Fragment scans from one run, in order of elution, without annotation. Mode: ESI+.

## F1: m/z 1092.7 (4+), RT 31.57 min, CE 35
m/z | int
1053.0 | 0.072
1056.0 | 0.060
1057.1 | 0.070
1059.7 | 0.270
1060.4 | 0.183
1064.1 | 0.394
1064.9 | 0.156
1088.7 | 0.143
1375.7 | 0.063
1381.0 | 0.303
1381.8 | 0.092
1413.1 | 0.102
1418.1 | 0.126
1419.0 | 1.000

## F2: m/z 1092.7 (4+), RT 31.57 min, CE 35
m/z | int
1055.7 | 0.111
1057.3 | 0.070
1059.7 | 0.085
1060.3 | 0.322
1064.5 | 0.578
1084.2 | 0.038
1088.5 | 0.127
1089.2 | 0.090
1375.6 | 0.041
1381.2 | 0.318
1382.3 | 0.041
1413.5 | 0.103
1418.2 | 0.064
1419.1 | 1.000

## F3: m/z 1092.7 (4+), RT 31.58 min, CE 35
m/z | int
1051.1 | 0.038
1052.9 | 0.061
1055.5 | 0.138
1057.3 | 0.109
1059.9 | 0.374
1064.2 | 0.522
1084.5 | 0.048
1088.5 | 0.163
1375.3 | 0.065
1381.0 | 0.335
1412.3 | 0.047
1413.1 | 0.126
1418.1 | 0.146
1418.8 | 1.000

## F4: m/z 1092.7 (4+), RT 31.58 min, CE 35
m/z | int
1049.5 | 0.039
1056.2 | 0.069
1056.9 | 0.045
1058.0 | 0.048
1060.8 | 0.370
1065.1 | 0.533
1089.5 | 0.170
1376.1 | 0.054
1382.0 | 0.229
1382.7 | 0.137
1413.8 | 0.063
1414.7 | 0.065
1419.1 | 0.043
1419.9 | 1.000

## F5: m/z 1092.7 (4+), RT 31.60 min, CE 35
m/z | int
1055.5 | 0.167
1057.3 | 0.122
1059.9 | 0.608
1064.0 | 0.388
1064.7 | 0.427
1084.3 | 0.100
1088.4 | 0.184
1089.3 | 0.100
1375.0 | 0.087
1381.2 | 0.600
1412.8 | 0.135
1413.6 | 0.107
1418.6 | 1.000
1419.4 | 0.743

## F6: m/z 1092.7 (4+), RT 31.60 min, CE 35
m/z | int
1055.7 | 0.112
1057.6 | 0.080
1060.2 | 0.441
1064.3 | 0.428
1065.1 | 0.252
1084.5 | 0.047
1088.7 | 0.184
1089.5 | 0.080
1375.5 | 0.051
1380.7 | 0.073
1381.6 | 0.322
1413.1 | 0.112
1419.0 | 1.000
1420.0 | 0.200

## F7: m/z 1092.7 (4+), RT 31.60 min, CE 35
m/z | int
1036.8 | 0.043
1053.6 | 0.033
1056.4 | 0.090
1058.0 | 0.062
1060.2 | 0.042
1060.9 | 0.281
1065.1 | 0.486
1085.0 | 0.053
1089.5 | 0.169
1370.9 | 0.035
1376.0 | 0.049
1382.0 | 0.251
1414.2 | 0.076
1419.8 | 1.000

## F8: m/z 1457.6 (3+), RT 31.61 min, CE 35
m/z | int
1343.2 | 0.025
1375.1 | 0.045
1375.8 | 0.032
1381.0 | 0.106
1381.8 | 0.055
1407.5 | 0.068
1412.8 | 0.191
1413.6 | 0.191
1418.3 | 0.140
1419.0 | 1.000
1445.2 | 0.078
1446.1 | 0.072
1451.1 | 0.203
1451.8 | 0.220

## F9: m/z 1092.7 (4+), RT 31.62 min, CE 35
m/z | int
1051.2 | 0.048
1055.6 | 0.099
1057.5 | 0.076
1059.9 | 0.237
1060.5 | 0.096
1063.9 | 0.145
1064.6 | 0.307
1088.6 | 0.191
1374.9 | 0.037
1375.9 | 0.048
1380.8 | 0.169
1381.6 | 0.144
1412.9 | 0.097
1418.9 | 1.000

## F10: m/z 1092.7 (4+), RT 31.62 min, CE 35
m/z | int
1053.3 | 0.049
1055.7 | 0.097
1056.6 | 0.034
1057.7 | 0.050
1059.8 | 0.147
1060.6 | 0.196
1064.6 | 0.499
1089.1 | 0.174
1380.6 | 0.043
1381.6 | 0.282
1412.9 | 0.052
1413.7 | 0.035
1418.2 | 0.035
1419.1 | 1.000

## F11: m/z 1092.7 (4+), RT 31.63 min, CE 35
m/z | int
1053.8 | 0.045
1056.4 | 0.142
1057.9 | 0.073
1060.7 | 0.371
1064.5 | 0.050
1065.1 | 0.489
1085.0 | 0.035
1089.5 | 0.169
1376.0 | 0.056
1382.1 | 0.309
1413.7 | 0.067
1414.4 | 0.041
1419.2 | 0.078
1419.9 | 1.000

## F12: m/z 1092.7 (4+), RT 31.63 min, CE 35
m/z | int
1054.0 | 0.065
1056.9 | 0.126
1058.4 | 0.093
1061.0 | 0.475
1065.4 | 0.657
1085.5 | 0.058
1089.4 | 0.094
1090.1 | 0.154
1382.5 | 0.322
1383.4 | 0.056
1414.4 | 0.078
1415.1 | 0.058
1419.7 | 0.262
1420.4 | 1.000

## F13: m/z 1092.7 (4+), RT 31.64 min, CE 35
m/z | int
1053.0 | 0.090
1055.3 | 0.117
1056.0 | 0.133
1057.5 | 0.174
1059.4 | 0.145
1060.2 | 0.694
1063.9 | 0.284
1064.6 | 0.621
1088.5 | 0.213
1089.4 | 0.103
1381.1 | 0.418
1412.8 | 0.134
1418.5 | 0.865
1419.3 | 1.000

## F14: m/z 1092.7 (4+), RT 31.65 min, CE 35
m/z | int
1036.3 | 0.036
1053.3 | 0.037
1055.9 | 0.109
1057.2 | 0.047
1057.9 | 0.035
1060.3 | 0.354
1064.6 | 0.528
1084.3 | 0.037
1088.7 | 0.160
1375.4 | 0.045
1381.4 | 0.323
1412.9 | 0.070
1413.9 | 0.064
1419.1 | 1.000

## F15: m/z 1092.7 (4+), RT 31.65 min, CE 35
m/z | int
1056.2 | 0.080
1058.1 | 0.105
1060.1 | 0.051
1060.8 | 0.340
1065.0 | 0.467
1065.8 | 0.055
1085.1 | 0.064
1089.4 | 0.208
1376.2 | 0.063
1381.5 | 0.061
1382.1 | 0.272
1413.9 | 0.108
1419.1 | 0.099
1419.9 | 1.000

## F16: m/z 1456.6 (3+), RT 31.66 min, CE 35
m/z | int
1375.3 | 0.082
1376.1 | 0.052
1380.7 | 0.120
1381.4 | 0.165
1407.2 | 0.126
1409.2 | 0.077
1412.6 | 0.210
1413.5 | 0.392
1418.6 | 1.000
1419.3 | 0.960
1445.1 | 0.056
1445.8 | 0.131
1451.0 | 0.354
1451.7 | 0.461

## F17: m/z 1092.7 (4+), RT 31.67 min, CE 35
m/z | int
1055.8 | 0.130
1057.2 | 0.110
1059.4 | 0.087
1060.2 | 0.463
1063.9 | 0.278
1064.6 | 0.565
1088.4 | 0.138
1089.1 | 0.088
1380.8 | 0.288
1381.6 | 0.293
1413.1 | 0.068
1418.1 | 0.111
1418.8 | 1.000
1419.6 | 0.451

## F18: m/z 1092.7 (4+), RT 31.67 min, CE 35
m/z | int
1055.8 | 0.114
1057.6 | 0.073
1060.1 | 0.345
1060.9 | 0.130
1064.2 | 0.300
1064.9 | 0.433
1088.6 | 0.120
1089.4 | 0.093
1375.7 | 0.067
1380.9 | 0.130
1381.6 | 0.126
1382.3 | 0.153
1419.0 | 1.000
1420.1 | 0.162

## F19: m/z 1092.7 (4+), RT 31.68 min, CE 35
m/z | int
1052.8 | 0.068
1055.6 | 0.174
1057.5 | 0.117
1059.9 | 0.448
1064.0 | 0.374
1064.6 | 0.135
1084.2 | 0.101
1088.4 | 0.163
1375.1 | 0.066
1381.1 | 0.363
1412.5 | 0.071
1413.4 | 0.056
1418.0 | 0.114
1418.9 | 1.000

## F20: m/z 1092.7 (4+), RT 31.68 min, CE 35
m/z | int
1051.8 | 0.046
1053.8 | 0.040
1056.4 | 0.114
1058.1 | 0.069
1060.7 | 0.384
1064.5 | 0.038
1065.1 | 0.615
1089.4 | 0.177
1376.6 | 0.040
1381.7 | 0.188
1382.5 | 0.162
1413.9 | 0.102
1419.1 | 0.087
1419.9 | 1.000

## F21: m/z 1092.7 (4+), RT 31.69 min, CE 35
m/z | int
1055.7 | 0.234
1057.7 | 0.081
1059.6 | 0.256
1060.2 | 0.621
1064.3 | 0.987
1084.3 | 0.105
1088.4 | 0.207
1089.1 | 0.152
1375.1 | 0.077
1380.5 | 0.149
1381.3 | 0.514
1413.1 | 0.216
1418.5 | 1.000
1419.3 | 0.978

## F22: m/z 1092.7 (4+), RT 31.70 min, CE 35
m/z | int
1055.6 | 0.162
1056.4 | 0.101
1057.3 | 0.104
1060.2 | 0.625
1064.0 | 0.111
1064.6 | 0.753
1088.9 | 0.268
1375.5 | 0.090
1381.3 | 0.524
1382.3 | 0.077
1413.1 | 0.163
1413.9 | 0.088
1418.7 | 1.000
1419.6 | 0.834

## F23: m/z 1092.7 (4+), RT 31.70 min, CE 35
m/z | int
1032.5 | 0.047
1054.0 | 0.058
1056.4 | 0.153
1057.9 | 0.094
1060.1 | 0.056
1060.8 | 0.365
1065.1 | 0.589
1089.5 | 0.233
1376.3 | 0.051
1381.5 | 0.098
1382.2 | 0.264
1414.2 | 0.119
1419.2 | 0.146
1419.9 | 1.000

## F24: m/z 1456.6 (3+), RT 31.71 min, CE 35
m/z | int
1375.1 | 0.032
1381.0 | 0.097
1381.7 | 0.042
1407.1 | 0.056
1407.8 | 0.030
1409.5 | 0.038
1412.5 | 0.041
1413.3 | 0.306
1418.2 | 0.072
1419.0 | 1.000
1445.1 | 0.045
1445.8 | 0.069
1451.0 | 0.156
1451.7 | 0.227

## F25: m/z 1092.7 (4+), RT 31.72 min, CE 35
m/z | int
1055.3 | 0.110
1057.7 | 0.106
1060.2 | 0.556
1063.8 | 0.099
1064.5 | 0.961
1084.5 | 0.097
1088.3 | 0.159
1089.1 | 0.180
1380.7 | 0.239
1381.3 | 0.269
1412.7 | 0.113
1413.7 | 0.113
1418.5 | 1.000
1419.4 | 0.884

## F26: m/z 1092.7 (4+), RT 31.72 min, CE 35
m/z | int
1055.8 | 0.184
1057.6 | 0.119
1060.1 | 0.297
1060.9 | 0.104
1064.3 | 0.582
1065.0 | 0.348
1088.5 | 0.124
1089.2 | 0.167
1375.6 | 0.122
1381.4 | 0.465
1382.2 | 0.087
1413.1 | 0.118
1418.9 | 1.000
1419.7 | 0.559

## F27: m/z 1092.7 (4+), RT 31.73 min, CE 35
m/z | int
1031.5 | 0.048
1053.1 | 0.055
1055.6 | 0.110
1057.4 | 0.073
1059.9 | 0.372
1064.2 | 0.631
1084.1 | 0.073
1088.6 | 0.176
1374.9 | 0.052
1380.6 | 0.136
1381.3 | 0.246
1413.0 | 0.146
1418.1 | 0.192
1418.8 | 1.000

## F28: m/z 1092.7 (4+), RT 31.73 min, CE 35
m/z | int
1056.4 | 0.137
1058.2 | 0.094
1060.3 | 0.080
1060.9 | 0.301
1065.1 | 0.513
1084.9 | 0.056
1089.4 | 0.174
1376.4 | 0.071
1382.0 | 0.189
1382.6 | 0.105
1413.7 | 0.058
1414.4 | 0.056
1419.2 | 0.094
1419.9 | 1.000

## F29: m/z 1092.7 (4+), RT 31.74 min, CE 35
m/z | int
1055.8 | 0.177
1057.1 | 0.099
1060.1 | 0.715
1064.0 | 0.474
1064.6 | 0.523
1084.4 | 0.085
1088.6 | 0.253
1375.5 | 0.100
1381.1 | 0.372
1381.8 | 0.194
1412.8 | 0.139
1413.7 | 0.122
1418.5 | 1.000
1419.3 | 0.920

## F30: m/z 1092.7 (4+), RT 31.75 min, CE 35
m/z | int
1053.2 | 0.045
1055.9 | 0.113
1057.6 | 0.074
1059.8 | 0.156
1060.5 | 0.216
1064.2 | 0.337
1065.0 | 0.219
1088.8 | 0.223
1375.6 | 0.070
1381.1 | 0.255
1382.1 | 0.108
1413.0 | 0.073
1418.3 | 0.086
1419.2 | 1.000

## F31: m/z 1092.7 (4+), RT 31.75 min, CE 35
m/z | int
1031.5 | 0.045
1055.6 | 0.149
1057.3 | 0.127
1059.9 | 0.379
1064.2 | 0.563
1084.2 | 0.054
1088.6 | 0.130
1375.5 | 0.042
1380.4 | 0.109
1381.2 | 0.283
1412.6 | 0.076
1413.3 | 0.071
1418.0 | 0.092
1418.8 | 1.000

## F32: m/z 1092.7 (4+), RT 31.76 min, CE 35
m/z | int
1053.8 | 0.051
1056.1 | 0.052
1056.7 | 0.075
1058.0 | 0.087
1060.7 | 0.395
1065.1 | 0.539
1085.1 | 0.059
1089.3 | 0.209
1376.0 | 0.053
1381.8 | 0.290
1382.8 | 0.060
1414.0 | 0.080
1419.1 | 0.070
1419.9 | 1.000

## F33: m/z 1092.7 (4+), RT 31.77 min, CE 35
m/z | int
1032.0 | 0.073
1053.0 | 0.059
1056.0 | 0.141
1057.7 | 0.082
1060.0 | 0.483
1064.2 | 0.538
1064.9 | 0.222
1088.7 | 0.210
1375.5 | 0.060
1380.6 | 0.107
1381.4 | 0.442
1413.2 | 0.087
1418.3 | 0.444
1419.2 | 1.000

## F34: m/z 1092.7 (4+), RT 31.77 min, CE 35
m/z | int
1053.2 | 0.056
1055.7 | 0.159
1057.3 | 0.124
1059.8 | 0.146
1060.4 | 0.451
1063.9 | 0.081
1064.7 | 0.715
1088.8 | 0.231
1375.3 | 0.053
1381.2 | 0.422
1382.1 | 0.149
1413.3 | 0.171
1418.7 | 0.565
1419.5 | 1.000

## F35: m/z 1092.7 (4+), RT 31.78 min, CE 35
m/z | int
1031.6 | 0.039
1051.1 | 0.035
1055.6 | 0.150
1057.2 | 0.110
1059.9 | 0.447
1064.2 | 0.558
1084.1 | 0.046
1088.4 | 0.144
1343.4 | 0.035
1374.8 | 0.045
1381.0 | 0.407
1413.1 | 0.133
1417.9 | 0.050
1418.7 | 1.000

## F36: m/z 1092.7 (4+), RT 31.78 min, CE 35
m/z | int
1053.7 | 0.067
1056.2 | 0.140
1057.8 | 0.058
1058.5 | 0.076
1060.7 | 0.486
1065.0 | 0.597
1065.8 | 0.121
1085.0 | 0.048
1089.3 | 0.288
1375.9 | 0.048
1382.2 | 0.446
1414.2 | 0.139
1419.6 | 1.000
1420.5 | 0.376

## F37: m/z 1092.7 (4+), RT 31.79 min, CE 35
m/z | int
1053.0 | 0.086
1055.8 | 0.117
1057.4 | 0.104
1059.7 | 0.192
1060.3 | 0.225
1063.6 | 0.087
1064.4 | 0.590
1088.2 | 0.084
1088.9 | 0.150
1380.6 | 0.129
1381.5 | 0.337
1413.0 | 0.110
1418.2 | 0.146
1419.0 | 1.000

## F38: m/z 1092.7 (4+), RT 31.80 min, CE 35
m/z | int
1055.7 | 0.115
1057.3 | 0.068
1058.0 | 0.057
1060.3 | 0.447
1064.4 | 0.469
1065.1 | 0.161
1084.4 | 0.049
1088.9 | 0.218
1376.0 | 0.045
1381.1 | 0.251
1382.1 | 0.123
1413.2 | 0.104
1418.4 | 0.219
1419.3 | 1.000

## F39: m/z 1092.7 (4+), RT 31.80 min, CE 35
m/z | int
1053.0 | 0.049
1055.5 | 0.132
1057.1 | 0.084
1059.8 | 0.428
1064.3 | 0.490
1084.3 | 0.071
1088.2 | 0.075
1088.9 | 0.106
1374.9 | 0.063
1380.7 | 0.171
1381.3 | 0.160
1412.8 | 0.112
1418.1 | 0.103
1418.8 | 1.000

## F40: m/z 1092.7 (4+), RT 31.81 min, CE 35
m/z | int
1032.4 | 0.057
1056.1 | 0.099
1057.9 | 0.087
1060.1 | 0.054
1060.8 | 0.396
1065.0 | 0.584
1085.1 | 0.062
1089.4 | 0.266
1376.2 | 0.077
1381.7 | 0.151
1382.4 | 0.243
1414.1 | 0.084
1419.3 | 0.199
1419.9 | 1.000

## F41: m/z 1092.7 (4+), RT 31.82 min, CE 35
m/z | int
1055.5 | 0.162
1057.3 | 0.135
1059.8 | 0.328
1060.4 | 0.344
1064.4 | 1.000
1088.4 | 0.217
1089.2 | 0.120
1375.7 | 0.119
1380.9 | 0.448
1381.7 | 0.223
1412.9 | 0.171
1413.7 | 0.103
1418.5 | 0.946
1419.3 | 0.874

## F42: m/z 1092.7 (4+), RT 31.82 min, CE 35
m/z | int
1053.1 | 0.050
1056.1 | 0.111
1057.8 | 0.059
1060.3 | 0.372
1064.3 | 0.271
1064.9 | 0.250
1088.6 | 0.116
1089.2 | 0.081
1375.5 | 0.056
1381.1 | 0.250
1382.0 | 0.116
1413.4 | 0.091
1418.4 | 0.099
1419.2 | 1.000

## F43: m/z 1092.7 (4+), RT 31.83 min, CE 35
m/z | int
1035.9 | 0.037
1051.4 | 0.032
1053.2 | 0.055
1055.6 | 0.167
1057.2 | 0.084
1059.9 | 0.432
1064.2 | 0.617
1084.3 | 0.050
1088.5 | 0.152
1375.0 | 0.058
1381.1 | 0.331
1413.0 | 0.133
1418.1 | 0.192
1418.9 | 1.000

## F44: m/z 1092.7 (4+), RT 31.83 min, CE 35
m/z | int
1053.9 | 0.050
1056.2 | 0.095
1058.1 | 0.087
1060.3 | 0.189
1061.0 | 0.186
1065.1 | 0.508
1089.2 | 0.121
1089.8 | 0.077
1370.6 | 0.033
1376.1 | 0.042
1382.0 | 0.304
1383.1 | 0.040
1413.9 | 0.125
1419.8 | 1.000

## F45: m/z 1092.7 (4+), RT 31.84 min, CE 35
m/z | int
1053.1 | 0.083
1056.0 | 0.137
1057.1 | 0.094
1057.8 | 0.073
1059.5 | 0.091
1060.2 | 0.524
1063.8 | 0.113
1064.5 | 0.734
1088.8 | 0.252
1380.8 | 0.273
1381.7 | 0.281
1413.3 | 0.180
1418.6 | 1.000
1419.4 | 0.675

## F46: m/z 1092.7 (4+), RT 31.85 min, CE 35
m/z | int
1055.5 | 0.063
1056.4 | 0.038
1057.6 | 0.076
1060.1 | 0.258
1060.8 | 0.077
1064.6 | 0.427
1084.5 | 0.044
1088.7 | 0.135
1089.6 | 0.038
1375.3 | 0.041
1381.3 | 0.271
1382.5 | 0.054
1412.9 | 0.059
1419.2 | 1.000

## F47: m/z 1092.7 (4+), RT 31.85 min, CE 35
m/z | int
1053.6 | 0.050
1056.3 | 0.113
1058.0 | 0.086
1060.7 | 0.268
1065.1 | 0.599
1084.9 | 0.045
1089.1 | 0.114
1089.8 | 0.120
1376.1 | 0.063
1381.5 | 0.047
1382.2 | 0.227
1413.7 | 0.074
1419.1 | 0.057
1419.8 | 1.000

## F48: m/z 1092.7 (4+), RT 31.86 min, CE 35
m/z | int
1031.4 | 0.038
1055.5 | 0.140
1057.1 | 0.108
1059.9 | 0.436
1064.2 | 0.539
1084.3 | 0.056
1088.5 | 0.126
1375.2 | 0.042
1380.4 | 0.068
1381.1 | 0.357
1412.6 | 0.078
1413.3 | 0.067
1418.1 | 0.121
1418.8 | 1.000

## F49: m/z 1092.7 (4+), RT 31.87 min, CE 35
m/z | int
1055.9 | 0.156
1057.3 | 0.148
1059.6 | 0.113
1060.4 | 0.452
1063.8 | 0.142
1064.5 | 0.630
1088.4 | 0.130
1089.1 | 0.122
1380.9 | 0.351
1381.7 | 0.192
1412.8 | 0.120
1413.5 | 0.078
1418.6 | 1.000
1419.5 | 0.594

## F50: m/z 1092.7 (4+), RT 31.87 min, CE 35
m/z | int
1056.0 | 0.158
1057.2 | 0.087
1057.9 | 0.090
1059.9 | 0.458
1060.7 | 0.223
1064.6 | 0.866
1085.0 | 0.068
1088.7 | 0.304
1089.6 | 0.071
1381.1 | 0.365
1382.1 | 0.207
1413.1 | 0.176
1418.7 | 1.000
1419.5 | 0.932

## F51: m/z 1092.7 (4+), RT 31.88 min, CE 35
m/z | int
1036.0 | 0.051
1052.8 | 0.057
1055.3 | 0.089
1055.9 | 0.075
1057.3 | 0.083
1059.9 | 0.439
1064.3 | 0.499
1088.5 | 0.151
1375.1 | 0.067
1381.0 | 0.406
1412.6 | 0.092
1413.3 | 0.077
1418.1 | 0.163
1418.8 | 1.000

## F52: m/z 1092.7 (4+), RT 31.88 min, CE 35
m/z | int
1053.7 | 0.038
1056.5 | 0.092
1058.0 | 0.065
1060.7 | 0.439
1065.0 | 0.601
1085.0 | 0.049
1089.3 | 0.193
1375.9 | 0.041
1376.7 | 0.041
1381.8 | 0.272
1382.6 | 0.092
1414.0 | 0.131
1419.1 | 0.104
1419.9 | 1.000

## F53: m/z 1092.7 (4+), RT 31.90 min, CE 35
m/z | int
1055.6 | 0.093
1057.4 | 0.096
1059.4 | 0.044
1060.2 | 0.376
1064.2 | 0.354
1064.9 | 0.173
1084.2 | 0.057
1088.4 | 0.148
1089.2 | 0.043
1375.9 | 0.041
1380.9 | 0.183
1381.7 | 0.192
1412.9 | 0.100
1418.9 | 1.000

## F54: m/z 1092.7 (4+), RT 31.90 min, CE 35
m/z | int
1055.6 | 0.122
1056.6 | 0.115
1057.7 | 0.152
1060.1 | 0.437
1060.9 | 0.139
1064.2 | 0.457
1064.9 | 0.439
1088.6 | 0.193
1089.3 | 0.138
1375.4 | 0.087
1381.5 | 0.607
1413.0 | 0.164
1418.7 | 0.922
1419.5 | 1.000

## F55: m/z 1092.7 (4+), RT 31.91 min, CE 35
m/z | int
1052.9 | 0.051
1055.5 | 0.137
1057.1 | 0.081
1059.4 | 0.108
1060.1 | 0.345
1064.3 | 0.476
1088.5 | 0.152
1375.5 | 0.045
1380.4 | 0.078
1381.1 | 0.224
1412.7 | 0.057
1413.4 | 0.056
1418.0 | 0.077
1418.7 | 1.000

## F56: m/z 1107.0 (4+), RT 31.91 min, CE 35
m/z | int
1065.2 | 0.053
1070.0 | 0.150
1071.6 | 0.060
1074.4 | 0.386
1078.3 | 0.281
1078.9 | 0.378
1103.0 | 0.112
1394.6 | 0.049
1399.7 | 0.145
1400.5 | 0.253
1431.8 | 0.089
1432.6 | 0.053
1437.3 | 0.178
1438.0 | 1.000

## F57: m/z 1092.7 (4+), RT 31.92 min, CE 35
m/z | int
1055.7 | 0.110
1057.0 | 0.062
1060.1 | 0.407
1063.6 | 0.041
1064.4 | 0.504
1084.3 | 0.041
1088.5 | 0.164
1089.3 | 0.071
1375.9 | 0.041
1381.1 | 0.264
1381.9 | 0.053
1413.4 | 0.071
1418.0 | 0.041
1419.0 | 1.000

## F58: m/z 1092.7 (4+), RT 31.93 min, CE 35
m/z | int
1053.5 | 0.048
1055.8 | 0.112
1057.4 | 0.087
1060.0 | 0.264
1060.7 | 0.122
1064.0 | 0.054
1064.7 | 0.484
1088.7 | 0.134
1089.4 | 0.047
1376.2 | 0.040
1381.2 | 0.256
1382.1 | 0.083
1413.5 | 0.061
1419.2 | 1.000

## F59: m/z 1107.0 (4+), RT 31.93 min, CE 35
m/z | int
1050.2 | 0.039
1070.0 | 0.155
1071.6 | 0.102
1073.8 | 0.070
1074.6 | 0.410
1078.7 | 0.700
1103.1 | 0.119
1394.6 | 0.054
1399.7 | 0.112
1400.5 | 0.278
1431.6 | 0.041
1432.5 | 0.097
1437.8 | 1.000
1438.7 | 0.309

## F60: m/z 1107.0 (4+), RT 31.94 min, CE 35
m/z | int
1065.0 | 0.041
1067.5 | 0.028
1070.0 | 0.099
1071.3 | 0.042
1074.3 | 0.376
1078.2 | 0.240
1078.8 | 0.342
1099.0 | 0.029
1102.8 | 0.095
1394.5 | 0.039
1400.1 | 0.337
1431.6 | 0.047
1432.3 | 0.097
1437.8 | 1.000

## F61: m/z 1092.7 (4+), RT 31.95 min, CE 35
m/z | int
1055.8 | 0.147
1057.4 | 0.097
1059.7 | 0.189
1060.4 | 0.291
1063.9 | 0.105
1064.7 | 0.514
1088.8 | 0.191
1375.4 | 0.046
1380.9 | 0.187
1381.8 | 0.206
1413.2 | 0.056
1413.9 | 0.055
1418.1 | 0.067
1419.1 | 1.000

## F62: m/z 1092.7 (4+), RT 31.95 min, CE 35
m/z | int
1055.6 | 0.141
1057.4 | 0.097
1060.0 | 0.387
1063.7 | 0.062
1064.4 | 0.542
1084.2 | 0.070
1088.7 | 0.162
1375.4 | 0.086
1380.6 | 0.130
1381.4 | 0.231
1412.6 | 0.054
1413.4 | 0.083
1418.2 | 0.213
1419.0 | 1.000

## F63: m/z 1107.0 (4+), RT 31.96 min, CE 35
m/z | int
1069.8 | 0.125
1070.6 | 0.099
1072.1 | 0.078
1073.8 | 0.167
1074.5 | 0.564
1078.1 | 0.090
1078.7 | 0.967
1102.8 | 0.168
1394.7 | 0.084
1400.1 | 0.377
1400.8 | 0.162
1432.4 | 0.165
1437.6 | 1.000
1438.4 | 0.741

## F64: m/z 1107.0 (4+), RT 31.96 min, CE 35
m/z | int
1065.1 | 0.061
1070.0 | 0.147
1071.4 | 0.061
1073.8 | 0.187
1074.5 | 0.372
1077.9 | 0.074
1078.6 | 0.626
1098.5 | 0.064
1103.0 | 0.141
1399.6 | 0.195
1400.4 | 0.293
1431.9 | 0.126
1437.6 | 1.000
1438.3 | 0.501

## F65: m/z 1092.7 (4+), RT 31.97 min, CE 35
m/z | int
1053.3 | 0.041
1055.9 | 0.067
1057.3 | 0.095
1060.1 | 0.386
1064.4 | 0.403
1084.7 | 0.058
1088.2 | 0.046
1088.9 | 0.135
1375.1 | 0.040
1380.7 | 0.128
1381.5 | 0.175
1412.6 | 0.046
1413.6 | 0.089
1418.9 | 1.000

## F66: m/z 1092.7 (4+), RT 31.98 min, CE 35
m/z | int
1055.6 | 0.092
1056.3 | 0.068
1057.4 | 0.090
1060.1 | 0.410
1060.9 | 0.075
1064.3 | 0.420
1065.0 | 0.221
1088.5 | 0.131
1089.3 | 0.123
1380.7 | 0.054
1381.5 | 0.336
1413.7 | 0.070
1418.9 | 1.000
1420.0 | 0.288

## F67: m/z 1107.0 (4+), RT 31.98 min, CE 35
m/z | int
1065.2 | 0.056
1070.0 | 0.197
1073.8 | 0.163
1074.5 | 0.437
1078.6 | 0.894
1098.8 | 0.058
1102.6 | 0.101
1394.0 | 0.092
1400.4 | 0.483
1419.5 | 0.058
1431.6 | 0.077
1432.5 | 0.103
1437.5 | 1.000
1438.4 | 0.649

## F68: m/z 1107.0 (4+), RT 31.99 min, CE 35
m/z | int
1069.9 | 0.194
1071.8 | 0.105
1074.3 | 0.532
1075.2 | 0.168
1078.2 | 0.084
1078.8 | 0.913
1102.9 | 0.194
1103.6 | 0.070
1394.4 | 0.068
1400.3 | 0.458
1401.3 | 0.085
1432.6 | 0.127
1437.6 | 0.744
1438.4 | 1.000

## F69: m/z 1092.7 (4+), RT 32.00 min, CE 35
m/z | int
1053.2 | 0.093
1055.3 | 0.105
1055.9 | 0.128
1059.7 | 0.344
1060.3 | 0.408
1064.5 | 0.915
1088.4 | 0.219
1089.0 | 0.135
1381.1 | 0.441
1382.0 | 0.089
1412.6 | 0.094
1413.5 | 0.137
1418.6 | 1.000
1419.4 | 0.820

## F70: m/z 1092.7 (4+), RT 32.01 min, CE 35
m/z | int
1056.1 | 0.088
1057.9 | 0.072
1059.8 | 0.209
1060.6 | 0.208
1064.0 | 0.085
1064.7 | 0.522
1084.6 | 0.070
1088.5 | 0.097
1089.2 | 0.127
1380.8 | 0.075
1381.5 | 0.237
1413.1 | 0.099
1418.3 | 0.057
1419.2 | 1.000

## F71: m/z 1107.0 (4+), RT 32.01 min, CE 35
m/z | int
1046.0 | 0.041
1070.1 | 0.098
1071.6 | 0.049
1074.3 | 0.414
1078.1 | 0.084
1078.7 | 0.553
1098.5 | 0.050
1102.9 | 0.120
1399.6 | 0.106
1400.4 | 0.268
1419.7 | 0.029
1432.4 | 0.116
1437.1 | 0.072
1438.0 | 1.000

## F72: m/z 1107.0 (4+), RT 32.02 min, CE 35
m/z | int
1070.1 | 0.125
1071.9 | 0.057
1074.2 | 0.230
1074.9 | 0.233
1078.5 | 0.335
1079.1 | 0.353
1103.2 | 0.137
1394.9 | 0.041
1400.2 | 0.264
1401.0 | 0.131
1419.6 | 0.038
1432.5 | 0.111
1437.5 | 0.178
1438.3 | 1.000

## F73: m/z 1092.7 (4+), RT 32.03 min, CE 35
m/z | int
1053.1 | 0.045
1055.2 | 0.046
1055.9 | 0.097
1059.7 | 0.200
1060.4 | 0.147
1063.8 | 0.046
1064.5 | 0.400
1088.7 | 0.154
1375.2 | 0.050
1380.7 | 0.137
1381.5 | 0.218
1412.8 | 0.064
1413.5 | 0.056
1418.9 | 1.000

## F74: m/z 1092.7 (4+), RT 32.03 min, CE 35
m/z | int
1055.8 | 0.096
1056.8 | 0.045
1057.8 | 0.059
1060.2 | 0.335
1063.9 | 0.054
1064.7 | 0.427
1088.9 | 0.174
1375.3 | 0.044
1380.8 | 0.060
1381.4 | 0.251
1382.4 | 0.053
1413.2 | 0.090
1418.3 | 0.047
1419.2 | 1.000

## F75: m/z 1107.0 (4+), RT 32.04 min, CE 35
m/z | int
1067.2 | 0.034
1069.8 | 0.091
1070.5 | 0.035
1071.8 | 0.066
1074.4 | 0.356
1078.0 | 0.034
1078.7 | 0.521
1102.7 | 0.080
1394.4 | 0.038
1400.2 | 0.252
1401.0 | 0.050
1432.2 | 0.092
1437.0 | 0.044
1438.0 | 1.000

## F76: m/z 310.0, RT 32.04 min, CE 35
m/z | int
267.7 | 0.024
309.7 | 1.000

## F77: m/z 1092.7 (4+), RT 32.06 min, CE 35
m/z | int
1055.6 | 0.097
1056.3 | 0.049
1057.5 | 0.085
1060.2 | 0.346
1064.3 | 0.410
1065.0 | 0.151
1084.7 | 0.042
1088.7 | 0.141
1375.2 | 0.037
1381.5 | 0.365
1412.6 | 0.050
1413.5 | 0.090
1418.4 | 0.177
1419.1 | 1.000

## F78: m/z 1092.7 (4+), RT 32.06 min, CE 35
m/z | int
1031.5 | 0.039
1053.1 | 0.060
1055.3 | 0.058
1055.9 | 0.065
1057.4 | 0.080
1059.5 | 0.083
1060.1 | 0.268
1064.4 | 0.476
1084.7 | 0.038
1088.6 | 0.123
1380.9 | 0.200
1381.6 | 0.139
1412.7 | 0.081
1418.8 | 1.000

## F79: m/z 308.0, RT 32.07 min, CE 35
m/z | int
265.7 | 0.025
307.7 | 1.000

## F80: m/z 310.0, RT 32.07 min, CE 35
m/z | int
267.7 | 0.025
281.9 | 0.006
309.7 | 1.000

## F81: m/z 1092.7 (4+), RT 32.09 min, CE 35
m/z | int
1055.8 | 0.099
1057.2 | 0.063
1059.5 | 0.040
1060.2 | 0.317
1063.7 | 0.052
1064.6 | 0.422
1084.2 | 0.038
1088.9 | 0.163
1380.9 | 0.178
1381.7 | 0.156
1412.9 | 0.044
1413.9 | 0.062
1418.2 | 0.064
1419.1 | 1.000

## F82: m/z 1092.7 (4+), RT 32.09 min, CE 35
m/z | int
1050.9 | 0.033
1052.8 | 0.033
1055.6 | 0.132
1057.5 | 0.069
1060.0 | 0.363
1064.3 | 0.557
1084.3 | 0.042
1088.3 | 0.072
1089.1 | 0.090
1380.6 | 0.097
1381.5 | 0.214
1412.8 | 0.080
1413.6 | 0.045
1418.9 | 1.000

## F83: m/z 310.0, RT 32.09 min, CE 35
m/z | int
267.7 | 0.026
281.9 | 0.005
309.7 | 1.000

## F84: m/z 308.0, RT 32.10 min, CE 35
m/z | int
265.7 | 0.022
307.7 | 1.000

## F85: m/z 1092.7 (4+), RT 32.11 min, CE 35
m/z | int
1053.1 | 0.056
1055.6 | 0.092
1056.7 | 0.051
1057.6 | 0.053
1060.1 | 0.344
1064.4 | 0.474
1088.4 | 0.103
1089.3 | 0.062
1375.6 | 0.061
1380.7 | 0.117
1381.5 | 0.248
1412.7 | 0.047
1413.5 | 0.078
1419.0 | 1.000

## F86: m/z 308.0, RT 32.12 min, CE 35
m/z | int
265.7 | 0.029
279.8 | 0.005
307.7 | 1.000

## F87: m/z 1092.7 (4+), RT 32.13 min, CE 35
m/z | int
1056.0 | 0.106
1057.8 | 0.056
1060.0 | 0.286
1060.7 | 0.118
1064.0 | 0.066
1064.6 | 0.480
1088.9 | 0.160
1375.6 | 0.051
1380.9 | 0.159
1381.6 | 0.101
1382.2 | 0.062
1413.3 | 0.100
1418.3 | 0.075
1419.2 | 1.000

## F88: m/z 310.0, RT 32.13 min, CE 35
m/z | int
267.7 | 0.025
309.7 | 1.000

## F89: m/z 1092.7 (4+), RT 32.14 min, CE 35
m/z | int
1055.4 | 0.089
1057.4 | 0.136
1060.1 | 0.533
1063.7 | 0.066
1064.5 | 0.782
1088.2 | 0.076
1088.9 | 0.194
1375.0 | 0.079
1380.4 | 0.071
1381.3 | 0.422
1412.9 | 0.086
1413.7 | 0.071
1418.4 | 0.606
1419.3 | 1.000

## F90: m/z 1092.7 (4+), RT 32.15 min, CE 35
m/z | int
1032.1 | 0.042
1053.2 | 0.037
1055.9 | 0.121
1057.7 | 0.084
1059.7 | 0.114
1060.4 | 0.302
1064.0 | 0.096
1064.6 | 0.463
1089.0 | 0.177
1381.3 | 0.315
1413.0 | 0.070
1413.8 | 0.056
1418.2 | 0.047
1419.1 | 1.000

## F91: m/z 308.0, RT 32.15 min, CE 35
m/z | int
265.8 | 0.025
307.7 | 1.000

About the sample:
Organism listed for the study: Solanum lycopersicum
MS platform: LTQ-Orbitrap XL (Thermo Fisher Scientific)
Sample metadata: organism: Solanum lycopersicum; dev stage: stage 2 fruit; ecotype: Micro-Tom; cultivar: Micro-Tom; tissue: fruit
Study: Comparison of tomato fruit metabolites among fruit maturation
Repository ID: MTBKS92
